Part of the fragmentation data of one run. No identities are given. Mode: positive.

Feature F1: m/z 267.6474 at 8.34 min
peak_mz	rel. int.
104.106	15.1
124.998	19.1
135.924	9.4
136.930	15.1
162.949	14.3
167.086	7.4
181.010	11.1
184.074	57.7
185.072	7.4
194.962	8.9
198.964	13.4
233.188	8.6
240.099	100.0
243.129	8.3

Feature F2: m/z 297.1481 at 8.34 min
peak_mz	rel. int.
86.098	12.7
95.084	7.8
124.999	8.8
158.024	17.2
184.072	22.3
239.234	15.7
240.100	100.0
241.101	11.3
256.000	14.3
256.018	18.5
258.044	9.0
268.147	9.8
269.003	9.2
276.819	8.7

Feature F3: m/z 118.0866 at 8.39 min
peak_mz	rel. int.
76.933	10.4
118.086	100.0

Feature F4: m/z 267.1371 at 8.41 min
peak_mz	rel. int.
118.921	33.3
136.932	55.3
154.941	100.0
165.975	18.9
170.958	18.9
174.945	28.0
192.936	23.5
192.958	54.5
194.921	22.0
210.968	28.8
212.915	18.2
225.912	17.4
228.979	25.0
256.131	25.0

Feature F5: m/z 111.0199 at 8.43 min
peak_mz	rel. int.
75.943	6.7
77.998	15.8
78.998	32.2
83.995	5.4
87.003	100.0
88.005	93.5
89.001	13.2
96.009	47.3
97.010	71.0
97.999	8.5
99.012	7.8
100.014	40.0
106.014	35.9
109.017	24.8

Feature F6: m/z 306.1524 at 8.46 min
peak_mz	rel. int.
104.108	67.4
162.946	72.1
174.036	31.8
180.957	30.2
184.075	90.7
192.960	27.1
239.233	36.4
240.027	31.8
240.104	58.2
256.027	31.8
268.310	26.4
277.153	100.0
286.161	38.0
295.137	31.8

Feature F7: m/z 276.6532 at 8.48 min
peak_mz	rel. int.
86.097	75.0
99.987	56.9
104.109	80.6
110.972	45.8
112.991	66.7
149.098	48.6
167.043	47.2
184.076	100.0
198.968	59.7
230.913	55.6
237.990	52.8
240.103	72.2
240.958	47.2
256.008	48.6

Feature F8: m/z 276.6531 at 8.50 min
peak_mz	rel. int.
104.106	57.1
109.106	76.2
150.031	64.3
155.971	54.8
165.027	76.2
174.033	57.1
210.969	59.5
212.947	88.1
229.959	61.9
239.238	100.0
255.997	83.3
272.985	66.7
275.080	61.9
275.116	76.2

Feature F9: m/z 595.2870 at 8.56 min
peak_mz	rel. int.
104.109	7.1
154.941	6.2
184.073	20.0
283.016	6.4
312.330	6.6
313.274	14.8
357.059	11.7
415.234	6.8
433.071	6.2
433.233	9.3
436.836	7.3
507.800	6.2
590.278	6.8
595.284	100.0

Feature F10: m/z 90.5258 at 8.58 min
peak_mz	rel. int.
77.997	15.0
79.019	16.6
84.002	16.9
87.005	100.0
88.004	24.1
88.024	20.5

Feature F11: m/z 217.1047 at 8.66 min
peak_mz	rel. int.
132.956	8.2
133.971	7.1
135.924	9.7
151.973	13.4
152.971	10.8
157.043	11.9
158.011	15.3
159.010	17.5
174.983	12.7
177.948	8.6
186.107	11.9
193.913	7.8
194.998	10.1
217.105	100.0

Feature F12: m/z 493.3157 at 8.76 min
peak_mz	rel. int.
134.088	4.9
152.055	4.6
171.065	7.3
184.072	34.9
219.047	4.6
339.078	4.6
352.932	5.5
358.860	4.8
369.148	5.2
452.942	6.0
457.360	5.5
458.253	5.2
471.188	4.9
493.314	100.0

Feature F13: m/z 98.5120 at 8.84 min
peak_mz	rel. int.
86.001	43.8
87.006	100.0
95.031	43.8
96.008	89.1

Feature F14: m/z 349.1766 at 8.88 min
peak_mz	rel. int.
141.896	80.0
180.957	74.3
196.985	82.9
220.941	77.2
227.196	97.1
233.045	97.1
236.963	91.4
240.811	82.9
243.022	80.0
307.147	80.0
313.912	88.6
330.890	91.4
337.942	77.2
347.187	100.0

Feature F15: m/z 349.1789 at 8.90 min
peak_mz	rel. int.
128.036	12.4
156.888	10.7
160.878	9.9
192.909	14.5
239.896	12.4
269.887	12.8
271.087	11.2
281.100	10.3
307.810	11.2
320.935	9.9
326.944	14.1
342.003	10.3
347.263	10.3
349.175	100.0

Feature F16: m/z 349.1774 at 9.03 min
peak_mz	rel. int.
158.907	6.6
175.029	5.5
185.979	6.3
194.977	6.3
195.121	4.8
229.968	5.2
236.935	5.9
259.052	5.2
261.034	6.8
282.951	5.7
315.853	8.1
324.977	4.8
330.664	4.8
349.178	100.0

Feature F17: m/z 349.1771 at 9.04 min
peak_mz	rel. int.
100.993	11.4
133.085	11.8
135.011	9.1
161.064	9.5
188.932	10.3
228.043	11.8
283.083	9.9
306.898	10.6
307.145	13.7
307.975	9.1
324.937	10.6
347.206	11.4
347.233	18.6
349.181	100.0

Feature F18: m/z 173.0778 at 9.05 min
peak_mz	rel. int.
114.091	13.9
130.065	9.7
131.930	33.3
132.960	15.7
148.995	9.7
149.958	10.2
151.941	52.3
155.954	7.9
155.971	8.8
173.078	100.0

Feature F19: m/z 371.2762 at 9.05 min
peak_mz	rel. int.
103.052	8.1
136.063	8.7
162.999	7.3
182.912	11.3
252.970	7.0
269.780	7.8
283.265	11.9
289.130	10.5
293.015	8.4
300.207	7.6
351.197	7.3
368.021	11.3
369.300	11.6
371.277	100.0

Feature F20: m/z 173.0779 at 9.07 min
peak_mz	rel. int.
85.945	8.6
124.957	7.9
125.961	7.9
131.025	4.1
133.931	6.8
149.939	13.9
153.979	12.4
155.973	18.8
158.963	8.3
165.005	7.9
171.000	6.8
173.077	100.0

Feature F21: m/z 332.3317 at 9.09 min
peak_mz	rel. int.
179.177	7.7
184.070	17.6
240.102	38.1
240.261	12.6
241.097	8.6
250.982	7.9
256.000	7.4
289.018	7.9
291.684	8.8
293.995	7.9
296.226	8.1
302.171	7.4
330.248	16.2
332.332	100.0

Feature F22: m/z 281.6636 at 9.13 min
peak_mz	rel. int.
118.920	53.9
126.974	48.7
154.946	35.9
165.170	48.7
181.027	56.4
183.169	39.7
184.080	100.0
212.960	48.7
217.070	50.0
233.952	59.0
234.915	42.3
240.100	93.6
249.990	42.3
260.900	44.9

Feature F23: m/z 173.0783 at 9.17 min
peak_mz	rel. int.
111.979	4.4
126.971	5.7
131.022	5.0
131.928	10.4
133.052	10.1
144.985	8.2
149.951	6.3
151.939	7.9
155.978	5.3
167.950	7.9
173.079	100.0

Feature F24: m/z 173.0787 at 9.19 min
peak_mz	rel. int.
83.930	5.8
90.943	8.9
114.088	8.1
130.043	7.8
130.061	11.9
130.925	7.5
131.932	16.4
132.951	7.8
143.953	6.4
149.937	5.3
151.938	7.2
154.968	6.4
167.946	11.7
173.077	100.0

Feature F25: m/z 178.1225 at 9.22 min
peak_mz	rel. int.
97.988	5.1
98.970	6.4
115.952	5.9
119.046	15.2
135.927	8.0
137.920	11.2
145.999	9.1
159.012	8.3
171.941	4.3
178.125	100.0

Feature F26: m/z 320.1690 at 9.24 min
peak_mz	rel. int.
104.099	35.4
112.986	31.0
163.021	29.3
180.956	44.8
184.076	72.4
198.970	37.1
211.926	44.0
240.101	33.6
282.161	48.3
287.193	39.6
299.680	100.0
309.153	33.6
311.168	33.6
313.994	37.1

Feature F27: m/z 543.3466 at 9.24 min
peak_mz	rel. int.
86.096	3.2
104.107	65.3
146.982	12.6
180.958	4.0
184.074	5.1
341.306	12.2
342.308	5.1
373.194	4.3
487.280	73.0
488.283	12.4
506.361	10.9
507.369	3.7
513.814	4.3
543.347	100.0

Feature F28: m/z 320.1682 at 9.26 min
peak_mz	rel. int.
118.922	74.1
162.949	35.7
172.920	31.2
181.046	31.2
184.074	35.7
192.955	43.8
210.968	45.5
257.023	37.5
282.162	71.4
290.733	34.8
291.169	100.0
309.665	43.8
314.021	40.2
315.018	32.2

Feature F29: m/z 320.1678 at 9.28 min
peak_mz	rel. int.
118.918	25.6
124.998	53.6
162.949	60.8
184.072	55.2
210.969	25.6
211.914	27.2
269.003	35.2
282.157	27.2
291.166	68.8
299.675	64.0
300.175	27.2
308.663	100.0
309.662	73.6
314.073	26.4

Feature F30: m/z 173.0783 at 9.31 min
peak_mz	rel. int.
78.994	5.6
113.942	10.6
130.058	9.9
131.926	12.6
132.954	9.6
133.930	9.3
150.967	3.6
151.942	7.0
153.962	18.2
154.935	17.9
155.970	10.6
167.968	7.3
173.077	100.0

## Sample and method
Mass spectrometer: maXis
Run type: pooled QC
Project: CalTech murine model autism study
